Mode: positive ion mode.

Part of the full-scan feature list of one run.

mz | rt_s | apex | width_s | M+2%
535.858 | 424 | 2.7e4 | 3 | -
535.357 | 424 | 2.3e4 | 3 | -
311.163 | 424 | 1.3e4 | 4 | -
541.293 | 424 | 1.1e4 | 4 | -
797.035 | 424 | 9.2e3 | 3 | -
283.661 | 424 | 9.0e3 | 4 | -
291.646 | 424 | 8.9e3 | 3 | -
370.366 | 424 | 7.2e3 | 5 | -
814.011 | 424 | 5.6e3 | 3 | -
281.968 | 424 | 5.3e3 | 3 | -
388.204 | 424 | 4.3e3 | 5 | -
314.029 | 424 | 4.2e3 | 5 | -
619.294 | 424 | 3.7e3 | 5 | -
240.099 | 424 | 3.6e3 | 4 | -
552.331 | 424 | 3.0e4 | 3 | -
272.656 | 424 | 5.5e3 | 4 | -
808.028 | 425 | 1.5e4 | 3 | -
554.334 | 425 | 1.5e4 | 3 | -
600.403 | 425 | 1.2e4 | 3 | -
303.192 | 425 | 1.1e4 | 5 | -
375.215 | 425 | 9.0e3 | 4 | -
839.523 | 425 | 6.6e3 | 3 | -
831.028 | 425 | 4.3e3 | 3 | -
847.511 | 425 | 3.8e3 | 3 | -
546.774 | 425 | 3.0e4 | 3 | -
442.389 | 425 | 1.2e4 | 3 | -
592.346 | 425 | 1.2e4 | 4 | -
626.301 | 425 | 1.1e4 | 4 | -
571.302 | 425 | 4.5e3 | 4 | -
299.652 | 425 | 3.6e3 | 2 | -
580.288 | 425 | 3.6e3 | 4 | -
625.312 | 425 | 1.6e4 | 4 | -
323.638 | 425 | 1.6e4 | 4 | -
332.626 | 425 | 7.7e3 | 4 | -
315.651 | 425 | 6.4e3 | 4 | -
468.441 | 425 | 4.8e3 | 3 | -
585.828 | 425 | 4.6e3 | 4 | -
546.895 | 425 | 4.2e3 | 1 | -
593.811 | 425 | 3.5e3 | 4 | -
631.327 | 426 | 2.3e4 | 3 | -
646.278 | 426 | 1.7e4 | 5 | 19
614.337 | 426 | 8.1e3 | 3 | -
630.303 | 426 | 5.3e3 | 4 | -
475.280 | 426 | 4.5e3 | 7 | -
61.008 | 427 | 4.3e3 | 9 | -
97.992 | 427 | 1.2e4 | 8 | -
371.769 | 427 | 5.5e3 | 3 | -
705.576 | 427 | 4.6e3 | 3 | -
229.142 | 427 | 4.4e3 | 5 | -
142.978 | 428 | 9.3e3 | 7 | -
110.008 | 428 | 6.6e3 | 7 | -
167.012 | 428 | 6.1e3 | 7 | -
297.240 | 428 | 3.9e3 | 4 | -
273.646 | 428 | 1.8e4 | 3 | -
367.322 | 428 | 1.4e4 | 4 | -
503.244 | 428 | 9.3e3 | 3 | -
508.568 | 428 | 7.4e3 | 2 | -
385.286 | 428 | 5.2e3 | 5 | -
752.528 | 428 | 3.6e3 | 8 | -
488.357 | 428 | 2.0e4 | 5 | -
81.521 | 428 | 1.4e4 | 9 | -
724.531 | 428 | 3.4e3 | 5 | -
425.266 | 428 | 9.1e3 | 3 | -
214.918 | 428 | 8.9e3 | 6 | -
112.978 | 428 | 3.3e3 | 8 | -
225.911 | 429 | 7.2e3 | 8 | -
125.085 | 429 | 6.6e3 | 8 | -
123.040 | 429 | 5.6e3 | 8 | -
403.283 | 429 | 5.5e3 | 3 | -
371.765 | 429 | 4.9e3 | 6 | -
185.115 | 429 | 4.4e3 | 7 | -
657.343 | 429 | 3.6e3 | 5 | -
134.116 | 429 | 3.5e3 | 7 | -
151.035 | 429 | 3.3e3 | 7 | -
550.623 | 429 | 2.5e4 | 3 | -
634.337 | 429 | 9.7e3 | 3 | -
184.985 | 429 | 7.5e3 | 7 | -
286.681 | 429 | 5.0e3 | 3 | -
303.661 | 429 | 4.8e3 | 3 | -
301.076 | 429 | 3.5e3 | 8 | -
588.341 | 429 | 7.0e3 | 5 | -
513.295 | 429 | 5.7e3 | 5 | -
412.776 | 429 | 3.7e3 | 7 | -
371.264 | 430 | 1.1e4 | 8 | -
450.314 | 430 | 4.7e3 | 2 | -
413.270 | 430 | 4.3e3 | 7 | -
149.081 | 430 | 3.7e3 | 7 | -
361.233 | 430 | 1.0e4 | 7 | -
428.335 | 430 | 4.5e3 | 8 | -
472.364 | 430 | 3.5e3 | 3 | -
84.960 | 430 | 9.6e3 | 7 | -
399.770 | 430 | 6.0e3 | 6 | -
217.104 | 430 | 5.1e3 | 6 | -
133.063 | 430 | 4.3e3 | 8 | -
229.139 | 430 | 4.1e3 | 8 | -
301.605 | 431 | 3.6e3 | 3 | -
570.276 | 431 | 9.4e3 | 3 | -
586.240 | 431 | 7.5e3 | 2 | -
545.287 | 431 | 5.7e3 | 3 | -
291.637 | 431 | 4.9e3 | 3 | -
